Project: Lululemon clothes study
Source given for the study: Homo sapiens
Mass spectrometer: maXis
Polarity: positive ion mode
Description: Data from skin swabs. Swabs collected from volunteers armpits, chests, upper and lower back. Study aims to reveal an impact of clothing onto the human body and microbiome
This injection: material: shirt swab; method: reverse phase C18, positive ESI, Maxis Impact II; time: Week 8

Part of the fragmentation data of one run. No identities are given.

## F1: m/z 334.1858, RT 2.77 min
(113.059 0.25);(133.081 0.07);(133.102 0.07);(137.027 0.07);(149.061 0.11);(150.129 0.07);(156.142 0.09);(162.106 0.08);(203.124 0.08);(244.103 0.07);(266.092 0.16);(317.137 0.08);(321.111 0.07);(334.185 1.00)

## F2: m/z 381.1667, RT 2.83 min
(97.086 0.28);(150.039 0.25);(183.127 0.22);(207.052 0.23);(250.158 0.24);(267.159 0.24);(316.163 0.22);(318.089 0.27);(345.151 0.50);(360.125 0.28);(365.181 0.27);(372.128 0.26);(379.226 0.29);(381.163 1.00)

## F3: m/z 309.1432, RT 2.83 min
(147.123 0.26);(149.099 0.28);(155.104 0.29);(160.001 0.27);(160.034 0.26);(195.102 0.30);(251.107 0.26);(262.077 0.22);(263.093 0.23);(271.037 0.26);(292.209 0.26);(293.132 0.23);(307.141 0.26);(309.146 1.00)

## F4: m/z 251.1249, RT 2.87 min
(113.022 0.24);(129.125 0.16);(159.102 0.21);(169.083 0.29);(174.126 0.19);(181.079 0.20);(191.048 0.24);(207.134 0.22);(209.125 0.13);(213.083 0.23);(214.088 0.10);(234.086 0.16);(245.102 0.21);(251.123 1.00)

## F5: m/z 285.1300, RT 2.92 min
(99.042 0.25);(103.068 0.15);(109.100 0.18);(113.096 0.15);(143.094 0.16);(161.119 0.23);(168.124 0.16);(170.116 0.16);(191.084 0.22);(211.106 0.16);(225.050 0.21);(227.110 0.18);(251.132 0.20);(285.130 1.00)

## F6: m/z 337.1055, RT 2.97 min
(151.065 0.19);(171.065 0.19);(173.074 0.34);(201.131 0.26);(259.068 0.25);(259.128 0.24);(262.112 0.18);(267.157 0.22);(301.164 0.21);(303.165 0.17);(317.158 0.23);(318.078 0.29);(321.082 0.19);(337.106 1.00)

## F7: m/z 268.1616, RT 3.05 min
(101.062 1.00);(151.114 0.50);(167.097 0.77);(179.070 0.59);(191.056 0.46);(193.085 0.45);(205.173 0.54);(209.126 0.88);(214.167 0.48);(231.053 0.54);(239.082 0.48);(249.063 0.45);(251.120 0.57);(268.163 0.88)

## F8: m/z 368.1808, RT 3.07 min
(99.050 0.12);(131.070 0.11);(137.093 0.15);(153.099 0.14);(189.090 0.12);(191.142 0.11);(218.129 0.22);(219.128 0.12);(236.139 1.00);(237.137 0.25);(319.091 0.16);(338.121 0.13);(353.212 0.12);(366.208 0.12)

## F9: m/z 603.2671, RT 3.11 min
(209.049 0.06);(227.059 0.23);(235.093 0.05);(245.069 0.37);(246.072 0.04);(263.080 0.40);(264.084 0.11);(265.106 0.07);(281.093 0.06);(415.165 1.00);(416.169 0.19);(417.171 0.07);(433.180 0.12);(434.176 0.07)

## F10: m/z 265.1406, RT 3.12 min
(84.084 0.27);(106.034 0.25);(109.099 0.32);(128.852 0.25);(171.104 0.29);(191.105 0.33);(194.043 0.28);(205.084 0.26);(209.079 0.27);(209.121 0.59);(223.085 0.27);(228.053 0.24);(249.138 0.30);(265.139 1.00)

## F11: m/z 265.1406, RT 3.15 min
(127.076 0.19);(145.104 0.20);(151.072 0.20);(173.055 0.23);(177.156 0.20);(191.070 0.21);(205.087 0.40);(230.163 0.19);(236.132 0.20);(244.078 0.32);(247.205 0.23);(249.104 0.26);(249.146 0.47);(265.140 1.00)

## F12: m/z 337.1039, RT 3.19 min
(91.049 0.22);(101.058 0.26);(149.104 0.34);(185.051 0.27);(197.085 0.23);(239.095 0.27);(250.148 0.27);(251.129 0.28);(275.161 0.28);(281.049 0.24);(322.204 0.35);(327.094 0.31);(335.182 0.58);(337.104 1.00)

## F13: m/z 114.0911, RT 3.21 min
(96.046 0.17);(114.091 1.00)

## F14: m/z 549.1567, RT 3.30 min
(137.064 0.24);(221.078 0.25);(234.079 0.36);(238.078 0.23);(257.064 0.24);(281.134 0.21);(337.104 0.80);(338.104 0.38);(376.097 0.23);(379.092 0.23);(392.153 0.23);(393.167 0.24);(505.153 0.22);(549.150 1.00)

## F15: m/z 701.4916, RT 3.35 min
(181.051 0.46);(184.077 0.36);(249.144 0.28);(251.122 0.28);(288.076 0.29);(330.195 0.30);(335.186 0.31);(342.124 0.29);(357.208 0.29);(400.197 0.28);(473.169 0.27);(481.099 0.31);(580.819 0.35);(701.493 1.00)

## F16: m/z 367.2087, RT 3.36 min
(109.064 0.05);(113.056 0.09);(159.120 0.06);(226.117 0.06);(245.164 0.05);(251.124 0.41);(252.148 0.06);(261.148 0.06);(267.156 0.06);(309.168 0.09);(347.196 0.06);(365.144 0.06);(365.200 0.08);(367.209 1.00)

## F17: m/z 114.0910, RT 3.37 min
(79.054 0.18);(96.082 0.18);(97.027 0.18);(114.090 1.00)

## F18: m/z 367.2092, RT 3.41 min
(161.123 0.19);(212.036 0.21);(251.069 0.16);(251.123 0.17);(292.164 0.17);(293.133 0.17);(309.175 0.22);(310.161 0.17);(331.173 0.17);(351.152 0.19);(351.208 0.19);(365.135 0.26);(365.186 0.32);(367.205 1.00)

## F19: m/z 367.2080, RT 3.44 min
(113.098 0.18);(125.062 0.18);(138.067 0.18);(189.088 0.17);(201.077 0.18);(205.085 0.20);(225.124 0.18);(242.082 0.22);(265.148 0.19);(309.148 0.21);(349.200 0.31);(350.209 0.18);(365.195 0.22);(367.204 1.00)

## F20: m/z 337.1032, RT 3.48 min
(93.070 0.23);(100.890 0.26);(155.106 0.22);(160.986 0.29);(203.141 0.23);(207.117 0.20);(222.152 0.20);(235.092 0.21);(277.132 0.20);(304.171 0.23);(314.118 0.23);(320.172 0.22);(335.193 0.23);(337.102 1.00)

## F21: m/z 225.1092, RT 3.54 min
(99.044 0.19);(99.082 0.24);(109.097 0.13);(127.076 0.17);(127.112 0.26);(142.064 0.30);(163.111 0.18);(166.031 0.24);(169.120 0.20);(175.084 0.24);(199.007 0.14);(207.138 0.27);(207.172 0.15);(225.111 1.00)

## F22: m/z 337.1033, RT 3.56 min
(99.084 0.24);(118.091 0.19);(159.112 0.18);(167.067 0.28);(177.095 0.24);(181.154 0.21);(193.129 0.21);(217.105 0.20);(223.064 0.20);(267.103 0.23);(267.155 0.23);(315.716 0.28);(335.181 0.34);(337.106 1.00)

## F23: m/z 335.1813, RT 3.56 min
(109.068 0.20);(115.112 0.23);(125.095 0.20);(149.065 0.23);(205.127 0.23);(205.158 0.20);(241.165 0.19);(247.080 0.19);(261.145 0.25);(318.213 0.23);(319.199 0.22);(333.159 0.20);(333.202 0.25);(335.181 1.00)

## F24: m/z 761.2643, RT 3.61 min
(133.046 0.19);(171.076 0.19);(181.049 1.00);(199.060 0.31);(216.077 0.25);(238.981 0.20);(301.130 0.21);(317.117 0.20);(343.105 0.46);(401.163 0.63);(433.226 0.19);(434.163 0.24);(503.188 0.20);(539.297 0.19)

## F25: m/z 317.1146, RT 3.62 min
(97.029 0.15);(107.051 0.26);(129.055 0.15);(149.059 0.35);(155.024 0.16);(165.068 0.16);(182.996 0.28);(185.037 0.16);(230.187 0.16);(231.016 0.26);(237.033 0.16);(259.096 0.17);(260.097 0.17);(317.114 1.00)

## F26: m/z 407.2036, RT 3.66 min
(130.046 0.16);(135.115 0.17);(150.053 0.22);(205.113 0.17);(219.067 0.17);(227.117 0.19);(237.115 0.17);(237.161 0.23);(251.123 0.34);(279.155 0.16);(310.139 0.16);(385.107 0.17);(389.193 0.20);(407.202 1.00)

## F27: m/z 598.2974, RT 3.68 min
(184.074 1.00);(184.106 0.26);(200.022 0.29);(217.067 0.32);(227.052 0.26);(310.080 0.39);(315.118 0.28);(365.209 0.30);(369.170 0.31);(392.123 0.28);(428.207 0.27);(445.018 0.27);(573.170 0.30);(598.303 0.51)

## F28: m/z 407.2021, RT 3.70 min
(153.098 0.29);(169.122 0.32);(181.052 0.32);(182.096 0.32);(226.112 0.27);(230.084 0.25);(244.762 0.31);(251.121 0.26);(300.932 0.27);(366.077 0.25);(371.173 0.27);(373.214 0.27);(405.184 0.30);(407.207 1.00)

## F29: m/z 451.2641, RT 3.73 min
(131.067 0.20);(137.060 0.18);(155.084 0.22);(211.134 0.21);(215.100 0.19);(240.090 0.19);(291.119 0.20);(291.126 0.19);(413.007 0.25);(431.230 0.20);(442.187 0.20);(449.212 0.23);(449.252 0.71);(451.264 1.00)

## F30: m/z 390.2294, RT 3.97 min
(91.052 0.41);(99.081 0.40);(133.107 0.34);(184.071 0.41);(217.143 0.38);(233.072 0.31);(235.105 0.31);(278.251 0.32);(284.219 0.35);(311.055 0.31);(324.136 0.31);(373.260 0.31);(374.227 0.33);(390.232 1.00)

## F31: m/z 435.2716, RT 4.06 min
(171.096 0.27);(184.133 0.28);(189.109 0.23);(231.123 0.68);(244.103 0.25);(245.068 0.24);(245.139 0.64);(265.138 0.23);(306.186 0.25);(363.218 0.24);(391.252 0.25);(401.218 0.70);(401.258 0.36);(435.271 1.00)

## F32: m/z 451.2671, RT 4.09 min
(123.083 0.18);(158.102 0.18);(162.068 0.18);(231.093 0.21);(233.100 0.18);(281.162 0.19);(304.161 0.19);(335.188 0.36);(391.215 0.20);(393.220 0.18);(433.261 0.19);(449.252 0.58);(449.291 0.21);(451.267 1.00)

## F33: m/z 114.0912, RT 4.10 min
(89.027 0.21);(114.092 1.00)

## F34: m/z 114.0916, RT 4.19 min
(97.064 0.14);(114.093 1.00)

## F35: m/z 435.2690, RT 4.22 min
(135.085 0.20);(159.044 0.21);(167.093 0.23);(209.085 0.20);(217.142 0.22);(225.109 0.40);(235.083 0.26);(244.096 0.21);(283.075 0.23);(334.239 0.22);(391.094 0.23);(433.216 0.51);(433.261 0.30);(435.269 1.00)

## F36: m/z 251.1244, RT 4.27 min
(105.069 0.30);(113.096 0.28);(165.124 0.14);(175.110 0.12);(181.053 0.23);(207.135 0.21);(229.071 0.21);(233.161 0.32);(251.125 1.00)

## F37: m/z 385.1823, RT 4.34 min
(95.085 0.12);(208.066 0.11);(236.101 0.24);(245.105 0.22);(245.136 0.13);(252.113 0.12);(263.072 0.10);(269.151 0.09);(337.102 0.10);(366.229 0.10);(369.127 0.10);(383.170 0.10);(383.228 0.11);(385.181 1.00)

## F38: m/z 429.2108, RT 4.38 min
(118.047 0.30);(125.100 0.24);(133.019 0.24);(173.123 0.30);(175.139 0.24);(178.090 0.24);(183.135 0.26);(259.131 0.27);(301.074 0.29);(333.198 0.25);(345.202 0.25);(389.155 0.25);(427.267 0.32);(429.213 1.00)

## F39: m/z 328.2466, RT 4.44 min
(99.080 0.18);(107.085 0.17);(123.120 0.20);(139.037 0.18);(167.085 0.20);(185.151 0.36);(187.030 0.20);(197.081 0.18);(198.145 0.20);(211.134 0.43);(290.100 0.18);(293.210 0.24);(306.129 0.20);(328.244 1.00)

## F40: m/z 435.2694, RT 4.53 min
(109.102 0.15);(139.110 0.14);(159.077 0.13);(201.165 0.17);(210.091 0.18);(227.110 0.12);(249.154 0.12);(255.171 0.13);(283.092 0.13);(287.110 0.15);(305.120 0.13);(340.163 0.13);(433.256 0.28);(435.272 1.00)

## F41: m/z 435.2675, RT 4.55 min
(149.096 0.12);(183.113 0.13);(193.109 0.14);(241.069 0.13);(249.150 0.17);(275.058 0.14);(372.176 0.15);(377.679 0.15);(378.248 0.14);(403.206 0.21);(406.167 0.13);(433.203 0.16);(433.255 0.33);(435.273 1.00)

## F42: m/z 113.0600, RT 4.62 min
(100.510 0.25);(113.060 1.00)

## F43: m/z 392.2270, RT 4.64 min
(105.071 0.06);(113.059 1.00);(114.065 0.18);(155.071 0.06);(210.045 0.06);(226.072 0.06);(233.075 0.05);(245.065 0.05);(250.037 0.05);(251.122 0.06);(288.188 0.06);(297.103 0.08);(346.095 0.06);(392.227 0.15)

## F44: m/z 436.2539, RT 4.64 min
(106.049 0.15);(113.059 1.00);(127.072 0.13);(149.145 0.15);(157.082 0.13);(166.136 0.22);(229.116 0.13);(235.111 0.18);(235.178 0.14);(253.044 0.12);(334.687 0.13);(338.087 0.11);(345.939 0.12);(436.256 0.31)

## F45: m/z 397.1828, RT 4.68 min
(127.106 0.32);(141.050 0.24);(153.104 0.26);(167.059 0.27);(177.058 0.25);(214.102 0.28);(229.110 0.33);(322.228 0.32);(332.116 0.38);(359.259 0.33);(363.123 0.25);(380.269 0.23);(395.254 0.35);(397.183 1.00)

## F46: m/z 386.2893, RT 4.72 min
(85.029 0.27);(183.100 0.24);(203.081 0.30);(225.010 0.33);(227.130 0.23);(267.097 0.23);(272.175 0.32);(300.152 0.24);(317.126 0.33);(332.221 0.28);(376.156 0.34);(379.155 0.25);(384.143 0.23);(386.286 1.00)

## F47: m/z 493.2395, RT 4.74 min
(109.077 0.14);(112.084 0.14);(129.046 0.14);(175.073 0.17);(175.221 0.16);(192.112 0.17);(207.146 0.18);(221.138 0.14);(232.930 0.16);(240.053 0.18);(307.159 0.14);(327.141 0.15);(405.204 0.15);(493.242 1.00)

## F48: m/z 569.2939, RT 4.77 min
(153.091 0.14);(227.121 0.18);(257.026 0.14);(296.081 0.21);(302.105 0.14);(327.245 0.17);(341.233 0.21);(381.197 0.14);(382.196 0.15);(455.332 0.15);(477.062 0.16);(566.329 0.16);(567.306 0.41);(569.289 1.00)

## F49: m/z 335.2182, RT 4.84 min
(166.059 0.23);(191.127 0.22);(196.118 0.20);(219.208 0.14);(225.157 0.18);(228.062 0.16);(246.076 0.16);(248.164 0.17);(288.208 0.15);(309.137 0.21);(312.173 0.20);(313.131 0.24);(324.176 0.20);(335.217 1.00)

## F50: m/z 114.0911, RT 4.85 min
(114.091 1.00)

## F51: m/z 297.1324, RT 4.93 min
(81.034 0.13);(105.067 0.17);(133.065 1.00);(134.072 0.38);(177.132 0.15);(211.175 0.17);(231.046 0.17);(235.138 0.15);(237.045 0.14);(240.139 0.21);(247.049 0.14);(249.110 0.14);(279.237 0.24);(297.131 0.24)

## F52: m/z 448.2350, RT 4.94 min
(129.057 0.21);(130.057 0.21);(133.063 0.39);(137.067 0.20);(151.075 0.20);(201.145 0.22);(227.128 0.22);(244.072 0.24);(245.117 0.24);(297.130 1.00);(298.141 0.21);(383.145 0.23);(393.050 0.26);(398.168 0.22)

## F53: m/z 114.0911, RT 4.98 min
(90.948 0.18);(114.092 1.00)

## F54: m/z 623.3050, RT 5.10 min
(112.048 0.14);(143.110 0.23);(193.088 0.15);(209.077 0.22);(235.120 0.15);(246.070 0.20);(267.912 0.16);(292.924 0.15);(339.275 0.14);(406.718 0.14);(453.232 0.15);(621.354 0.20);(621.390 0.28);(623.301 1.00)

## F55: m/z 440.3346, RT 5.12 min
(85.029 0.12);(125.100 0.12);(135.081 0.11);(203.130 0.12);(212.108 0.13);(255.076 0.12);(279.229 0.24);(280.224 0.12);(301.873 0.13);(361.679 0.16);(363.256 0.15);(438.255 0.14);(438.311 0.13);(440.336 1.00)

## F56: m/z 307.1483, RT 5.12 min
(101.086 0.21);(125.095 0.27);(185.135 0.21);(189.115 0.29);(190.085 0.30);(191.042 0.25);(218.080 0.23);(236.086 0.21);(245.069 0.51);(246.110 0.30);(258.100 0.34);(263.078 0.86);(291.200 0.43);(307.151 1.00)

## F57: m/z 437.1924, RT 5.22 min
(109.099 0.14);(142.125 0.18);(168.021 0.16);(185.083 0.15);(197.123 0.15);(206.149 0.15);(210.114 0.17);(243.049 0.15);(285.166 0.18);(335.901 0.16);(386.273 0.17);(397.187 0.16);(435.278 0.22);(437.190 1.00)

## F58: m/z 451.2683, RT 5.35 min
(112.983 0.34);(113.096 0.26);(165.084 0.25);(187.112 0.26);(211.088 0.33);(263.162 0.35);(269.108 0.29);(295.057 0.35);(368.222 0.34);(377.206 0.25);(415.280 0.25);(437.217 0.27);(449.289 0.29);(451.268 1.00)

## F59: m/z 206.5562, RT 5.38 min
(77.036 0.26);(105.034 1.00);(106.038 0.23);(107.046 0.15);(128.915 0.05);(178.992 0.23);(180.006 0.17);(196.054 0.24);(197.012 0.32);(202.013 0.24);(204.030 0.24)

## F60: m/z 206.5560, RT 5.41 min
(104.926 0.11);(105.034 1.00);(160.995 0.16);(161.981 0.10);(162.996 0.05);(163.923 0.10);(165.116 0.08);(165.995 0.07);(178.993 0.11);(179.011 0.13);(197.011 0.19);(198.010 0.11);(204.056 0.14);(205.016 0.08)
